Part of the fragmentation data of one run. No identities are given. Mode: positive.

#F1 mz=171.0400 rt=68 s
130.967,999
96.961,808
112.956,766
153.019,667
89.941,665
109.029,450
128.951,409
127.040,307
158.081,245
107.013,239

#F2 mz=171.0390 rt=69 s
112.957,999
130.967,848
96.961,830
89.940,751
128.952,546
153.019,487
127.040,299
158.081,284
109.030,278
130.088,270

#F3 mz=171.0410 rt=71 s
112.957,999
89.940,918
96.961,900
130.967,779
128.953,593
153.020,550
130.088,311
158.082,307
109.029,251
125.023,146

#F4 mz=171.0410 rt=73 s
158.081,999
112.957,935
130.967,781
96.961,729
89.941,606
128.952,541
84.045,262
153.018,227
129.105,186
130.051,124

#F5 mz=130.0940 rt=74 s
85.030,999
103.054,313
112.078,136
113.965,122
96.966,82
84.046,79
86.033,60
72.938,59
112.958,29
90.004,28

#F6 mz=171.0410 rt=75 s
89.941,999
130.968,928
112.956,797
96.962,685
128.951,486
158.082,431
153.020,186
84.045,181
109.030,152
72.938,123

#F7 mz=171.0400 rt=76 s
89.940,999
130.967,908
96.962,906
112.956,851
128.951,533
158.083,167
153.019,150
71.929,141
72.937,131
113.958,125

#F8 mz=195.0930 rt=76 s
138.066,999
133.949,423
118.925,259
113.964,197
134.956,197
135.044,136
163.087,94
181.100,78
72.938,68
110.071,57

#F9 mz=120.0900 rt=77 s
103.055,999
93.069,258
91.054,225
77.041,152
104.060,90
102.013,79
118.064,59
79.020,51
94.065,47
77.000,33

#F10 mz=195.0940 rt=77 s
138.067,999
133.949,447
118.925,326
163.086,275
113.963,257
134.956,224
181.097,217
121.077,117
135.043,89
115.938,82

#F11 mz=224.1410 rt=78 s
165.056,999
93.070,340
121.066,322
101.950,76
119.049,72
166.059,62
182.965,57
150.954,56
148.956,52
97.969,52

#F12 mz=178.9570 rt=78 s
97.969,999
139.001,548
107.000,351
116.005,341
141.959,256
86.003,178
134.951,176
98.962,167
97.994,154
134.962,128

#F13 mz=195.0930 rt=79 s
138.067,999
133.949,432
118.925,220
134.956,199
113.964,192
139.069,151
135.045,109
72.937,77
110.073,71
163.088,70

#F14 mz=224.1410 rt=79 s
165.056,999
93.070,244
121.066,231
101.953,78
116.072,76
141.958,75
177.059,74
166.060,66
79.056,62
97.970,55

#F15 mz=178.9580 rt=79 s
97.970,999
139.002,587
106.999,473
141.959,398
116.006,340
134.956,337
97.995,265
120.989,190
134.098,182
100.933,136

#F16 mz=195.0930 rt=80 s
138.067,999
133.949,401
118.926,230
113.964,224
134.956,168
135.043,157
139.070,96
136.932,78
115.938,65
110.073,64

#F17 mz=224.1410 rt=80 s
165.055,999
93.070,323
121.066,309
101.949,126
97.970,107
177.054,77
116.074,76
141.959,72
84.045,69
79.056,67

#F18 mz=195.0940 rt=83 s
138.067,999
133.949,553
118.924,390
134.958,259
113.964,184
135.045,121
110.071,110
139.071,101
136.933,85
115.940,81

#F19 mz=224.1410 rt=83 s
165.055,999
121.065,262
93.071,257
166.059,84
101.950,80
79.054,77
119.051,74
97.969,73
177.055,61
58.065,51

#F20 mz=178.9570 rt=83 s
97.970,999
139.001,714
141.960,398
134.957,393
116.006,255
97.995,253
107.000,247
100.933,114
120.995,94
137.972,87

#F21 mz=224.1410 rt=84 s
165.055,999
121.066,311
93.071,281
177.056,116
166.057,74
101.950,64
60.081,57
79.055,44
178.948,42
141.959,41

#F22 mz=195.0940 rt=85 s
138.067,999
133.949,369
118.925,268
113.964,201
134.957,144
135.047,96
110.073,73
72.938,64
139.069,62
115.940,46

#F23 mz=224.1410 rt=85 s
165.055,999
93.070,306
121.066,305
166.057,104
141.961,101
119.049,91
97.969,84
79.055,82
177.054,73
94.076,59

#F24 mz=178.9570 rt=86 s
97.969,999
139.001,934
141.959,388
107.001,319
116.006,272
134.957,228
97.997,141
120.990,140
98.965,122
84.959,121

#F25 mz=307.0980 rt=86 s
230.915,999
139.039,315
184.914,107
212.912,100
168.915,77
232.909,73
113.063,63
154.904,62
231.922,61
153.017,56

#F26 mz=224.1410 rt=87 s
165.056,999
93.070,268
121.066,254
166.059,134
101.950,89
122.068,59
97.970,51
134.960,37
141.960,34
148.956,32

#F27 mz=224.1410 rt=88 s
165.055,999
121.065,316
93.070,285
166.059,133
79.053,76
133.948,68
97.970,68
101.953,63
119.050,49
122.069,46

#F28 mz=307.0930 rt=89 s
139.040,999
230.916,882
251.994,810
205.989,304
168.917,252
230.903,247
233.982,202
165.002,147
212.908,147
219.020,134

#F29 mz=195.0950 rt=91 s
138.067,999
113.965,234
157.008,153
134.958,137
110.072,105
133.948,105
135.045,89
118.926,86
71.954,55
166.011,54

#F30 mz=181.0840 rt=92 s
163.062,999
138.067,606
137.083,454
135.067,199
108.056,150
110.072,139
97.969,113
164.065,102
163.038,63
139.070,54

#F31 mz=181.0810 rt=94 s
163.061,999
97.969,917
138.067,619
163.040,546
137.083,512
141.958,451
135.067,203
135.045,173
108.056,159
110.071,154

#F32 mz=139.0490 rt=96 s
98.963,999
102.013,655
121.076,487
86.004,482
116.005,286
100.957,223
111.046,206
107.002,203
97.995,200
121.029,193

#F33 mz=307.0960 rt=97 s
139.039,999
230.917,111
163.040,103
181.050,87
140.043,77
169.050,44
151.039,42
230.902,38
247.061,34
168.918,32

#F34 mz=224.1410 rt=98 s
165.055,999
121.065,409
93.071,390
97.969,134
177.057,114
166.058,106
101.951,82
141.956,82
119.049,59
60.080,47

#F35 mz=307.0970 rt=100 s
139.039,999
243.170,727
215.139,576
84.082,185
230.917,159
244.176,115
181.054,111
140.043,103
163.038,80
151.035,75

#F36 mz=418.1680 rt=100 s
250.108,999
205.050,191
251.113,112
177.056,111
319.079,109
262.109,104
400.151,98
327.089,81
139.040,72
400.128,69

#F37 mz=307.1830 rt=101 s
139.040,999
243.170,436
230.918,310
215.138,296
249.039,154
84.081,116
114.093,109
181.054,80
203.035,73
140.042,67

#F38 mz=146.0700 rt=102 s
118.066,999
134.921,401
114.986,363
119.051,308
89.939,286
91.055,284
105.979,262
112.957,222
96.961,173
105.956,164

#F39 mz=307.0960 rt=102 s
139.039,999
230.917,373
249.041,300
153.019,114
231.030,107
181.046,88
163.039,85
140.044,70
168.918,67
158.080,67

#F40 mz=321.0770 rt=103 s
139.040,999
183.029,201
275.055,191
153.018,157
305.067,150
229.049,139
303.048,127
151.040,105
257.045,81
125.024,81

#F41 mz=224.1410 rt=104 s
165.055,999
93.070,290
121.065,275
166.052,170
97.971,130
79.055,74
119.051,69
101.950,64
141.958,60
91.056,41

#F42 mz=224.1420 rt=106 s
165.056,999
93.070,342
121.065,270
97.969,189
101.951,125
141.960,82
166.064,73
79.054,69
166.052,67
137.960,43

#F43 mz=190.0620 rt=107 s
144.044,999
172.040,366
150.951,266
162.056,230
132.942,128
145.048,111
135.044,70
102.930,68
135.928,60
173.044,40

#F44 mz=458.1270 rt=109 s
139.040,999
320.076,434
138.056,316
288.087,262
153.019,201
180.067,154
321.081,97
140.042,67
163.039,67
306.094,53

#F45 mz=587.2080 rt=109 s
250.108,999
262.107,553
400.137,263
570.160,222
373.091,200
251.111,150
235.061,115
263.109,89
205.049,85
571.164,76

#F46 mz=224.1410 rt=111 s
165.055,999
121.066,305
93.070,293
97.970,97
166.058,96
101.950,88
79.054,78
119.051,70
58.067,66
141.957,60

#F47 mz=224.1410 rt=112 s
165.055,999
93.071,286
121.066,262
97.970,163
101.951,110
166.057,95
79.054,84
141.963,63
141.954,52
119.048,51

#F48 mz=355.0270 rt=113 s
139.040,999
164.967,766
317.982,564
314.995,483
163.036,452
289.067,292
153.019,264
273.990,260
215.024,217
187.978,198

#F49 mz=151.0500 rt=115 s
123.044,999
113.964,724
133.029,590
72.938,310
124.048,89
95.050,86
111.969,83
135.045,73
107.049,68
105.034,65

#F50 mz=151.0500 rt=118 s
113.964,999
72.937,522
123.044,149
111.970,92
70.942,58
111.985,40
125.024,38
70.958,38
133.036,37
133.027,27

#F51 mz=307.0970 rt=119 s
139.040,999
181.050,117
163.039,113
140.043,112
151.040,60
169.049,47
195.064,36
223.061,30
247.058,24
289.070,21

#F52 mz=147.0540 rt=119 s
119.050,999
91.055,443
120.052,100
92.058,38
112.956,35
123.047,28
114.986,21

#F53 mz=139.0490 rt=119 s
98.961,999
102.014,894
100.958,452
121.028,392
86.003,366
98.986,235
111.045,230
76.999,149
93.035,133
83.050,132

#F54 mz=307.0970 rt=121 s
139.040,999
221.985,220
163.040,137
181.051,116
180.960,111
265.974,108
140.042,62
177.055,47
223.987,44
151.038,40

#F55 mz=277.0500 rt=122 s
259.024,999
260.027,186
231.029,150
215.035,116
187.039,42

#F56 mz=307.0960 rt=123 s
139.040,999
181.049,116
221.985,104
163.039,79
140.042,64
230.916,63
265.973,41
147.041,38
195.065,36
151.045,33

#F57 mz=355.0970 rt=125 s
163.040,999
315.969,470
164.045,412
112.079,356
338.177,227
153.015,219
315.012,198
139.042,192
355.096,189
165.051,183

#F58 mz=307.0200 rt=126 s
112.076,999
214.076,656
139.040,460
182.050,225
166.084,187
293.117,84
113.079,78
215.079,65
163.041,48
181.050,44

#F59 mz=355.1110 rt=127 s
112.076,999
315.968,665
277.064,235
198.020,154
211.999,154
230.045,150
163.040,132
168.010,117
184.005,117
309.086,112

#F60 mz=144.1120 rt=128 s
112.076,999
84.081,302
84.045,224
71.050,159
113.079,79
119.050,36
99.044,35

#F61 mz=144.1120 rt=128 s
112.077,999
84.081,313
84.045,227
71.049,181
113.079,70
119.050,64
99.045,37
91.055,29
85.085,20

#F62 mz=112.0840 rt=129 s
84.045,999
84.080,120
85.048,93
56.052,45
95.023,42
72.937,41
70.957,37
89.039,28
82.060,20

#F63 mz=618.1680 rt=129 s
301.070,999
471.092,739
319.082,531
153.018,230
163.039,228
472.096,211
320.083,196
151.039,169
321.060,148
302.074,135

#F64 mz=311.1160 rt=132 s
194.080,999
251.020,253
150.953,96
234.994,78
214.061,78
278.119,71
281.042,68
195.082,64
165.939,60
250.006,54

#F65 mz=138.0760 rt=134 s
110.072,999
122.025,358
83.061,344
98.961,320
69.046,211
123.044,202
94.029,178
112.041,103
111.055,100
109.040,82

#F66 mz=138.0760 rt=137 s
110.071,999
98.962,690
123.043,268
98.984,247
69.044,163
86.003,148
100.957,124
109.037,101
83.065,99
111.057,88

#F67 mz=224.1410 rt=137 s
165.056,999
121.066,334
93.070,293
97.970,137
166.058,87
79.053,55
140.962,53
119.048,48
141.958,42
101.951,38

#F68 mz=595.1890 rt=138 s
457.113,999
559.144,387
475.122,312
577.156,311
541.134,293
427.103,284
409.093,274
433.112,270
458.117,270
511.123,263

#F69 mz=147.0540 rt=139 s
119.050,999
91.055,468
120.054,94
112.957,37
92.058,36
134.921,30
105.956,26
114.986,24

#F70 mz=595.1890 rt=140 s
433.113,999
457.114,719
415.102,485
313.069,462
559.142,308
379.082,296
397.092,269
367.076,258
577.155,250
541.134,238

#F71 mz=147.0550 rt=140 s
119.050,999
91.055,392
120.054,87
92.058,30

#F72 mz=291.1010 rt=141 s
139.040,999
123.045,405
165.055,226
147.045,182
207.066,165
140.043,86
124.049,49
151.039,39
273.077,33
163.041,32

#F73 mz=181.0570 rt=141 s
97.970,999
141.959,344
98.964,135
163.090,65
100.933,61
140.963,55
100.957,52
135.095,50
95.975,47
163.038,46

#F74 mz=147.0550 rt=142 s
119.050,999
91.055,426
120.053,96
92.059,40
123.045,26

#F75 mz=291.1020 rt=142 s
139.040,999
123.045,447
165.056,205
147.045,162
207.066,151
140.043,80
139.075,51
124.048,35
151.040,30
273.076,29

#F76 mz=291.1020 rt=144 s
139.040,999
123.045,456
165.056,217
147.045,172
207.065,152
140.043,105
124.048,43
151.040,37
163.040,35
169.050,27

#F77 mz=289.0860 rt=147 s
139.040,999
123.044,143
163.040,134
205.049,124
140.043,87
151.040,56
165.055,55
206.938,50
147.045,47
208.976,45

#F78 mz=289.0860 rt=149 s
139.040,999
123.045,138
163.040,132
205.048,120
140.043,77
165.053,62
179.072,54
151.039,52
207.064,51
271.056,46

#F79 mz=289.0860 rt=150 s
139.040,999
163.040,150
205.049,148
140.043,75
151.039,58
123.045,49
271.060,48
179.071,39
111.008,33
206.938,29

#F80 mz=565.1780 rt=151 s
427.102,999
511.123,736
409.092,708
529.135,565
547.145,379
481.113,362
499.123,335
379.082,267
428.106,252
512.127,218

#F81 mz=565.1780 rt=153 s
427.103,999
511.124,693
409.091,649
529.134,447
481.112,316
547.144,309
499.124,287
428.105,257
379.081,239
512.126,196

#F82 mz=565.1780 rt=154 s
427.102,999
511.123,839
409.092,716
529.135,669
481.112,464
547.144,447
379.081,439
499.124,375
397.094,320
469.112,315

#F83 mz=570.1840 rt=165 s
250.108,999
262.108,524
400.138,217
251.110,179
263.110,97
205.050,94
401.142,44
355.079,44
238.105,27
327.084,27

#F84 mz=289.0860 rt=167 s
139.040,999
205.051,169
163.039,155
140.044,71
123.044,63
179.072,56
271.060,46
164.040,41
151.042,38
247.059,36

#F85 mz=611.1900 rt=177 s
303.052,999
309.110,668
443.140,404
139.039,328
153.019,326
304.052,280
354.096,273
276.051,239
123.045,239
495.989,228

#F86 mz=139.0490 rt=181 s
98.963,999
102.013,852
98.985,397
100.957,336
60.986,185
86.005,166
121.029,137
111.044,131
65.039,103
80.974,102

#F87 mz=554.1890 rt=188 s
250.108,999
251.111,159
262.108,140
205.050,134
384.145,110
385.146,37
273.076,35
263.113,20
416.133,20

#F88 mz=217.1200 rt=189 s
155.071,999
173.082,646
111.045,506
156.075,97
83.050,91
101.061,85
199.098,73
174.085,70
127.076,46
89.060,36

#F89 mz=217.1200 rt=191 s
155.071,999
173.081,667
111.045,508
83.049,90
101.060,89
156.074,85
199.097,74
177.092,59
174.084,53
89.060,49

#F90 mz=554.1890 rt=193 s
262.108,999
384.144,271
250.107,211
263.110,143
339.086,109
385.147,77
217.048,68
311.092,40
123.045,38
340.087,36

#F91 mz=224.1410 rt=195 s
165.055,999
93.071,297
121.066,230
97.970,162
163.074,128
166.060,82
141.958,79
101.950,72
158.995,64
79.056,57

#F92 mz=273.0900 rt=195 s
123.045,999
153.019,715
147.045,505
139.040,224
195.937,175
150.951,168
165.939,120
255.065,91
179.938,86
124.048,80

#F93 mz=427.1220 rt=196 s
107.050,999
139.040,692
153.019,319
275.092,217
257.081,92
108.053,83
149.061,74
140.043,54
151.040,47
276.095,42

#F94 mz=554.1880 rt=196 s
250.108,999
262.108,156
251.111,149
384.145,137
205.050,92
385.147,32
263.111,28

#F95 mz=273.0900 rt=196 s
139.040,999
153.021,827
195.937,513
123.044,462
147.046,357
149.060,338
107.051,244
179.937,243
165.939,235
208.974,174

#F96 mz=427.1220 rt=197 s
107.050,999
139.040,705
153.019,294
275.091,185
257.082,99
108.053,87
149.061,61
140.044,58
276.095,43
151.040,42

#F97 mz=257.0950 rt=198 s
219.100,999
107.050,307
136.931,203
220.101,91
255.067,59
179.963,40
207.089,29
198.082,25
216.982,24
178.951,22

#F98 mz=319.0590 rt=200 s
153.018,999
265.085,991
149.063,805
147.043,775
199.932,739
278.232,739
257.044,677
218.082,675
139.037,672
112.074,660

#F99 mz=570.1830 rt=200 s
262.108,999
400.139,585
355.081,241
238.107,160
263.112,138
327.087,136
250.108,131
401.142,113
139.040,61
217.050,54

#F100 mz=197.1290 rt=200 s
179.107,999
113.964,572
96.961,556
135.118,475
107.086,391
133.101,373
117.935,278
161.097,274
72.936,202
115.964,151

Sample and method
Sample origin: Camellia sinensis
Material: green tea
Project: Interlaboratory Comparison of Untargeted Mass Spectrometry Data Uncovers Underlying Causes for Variability
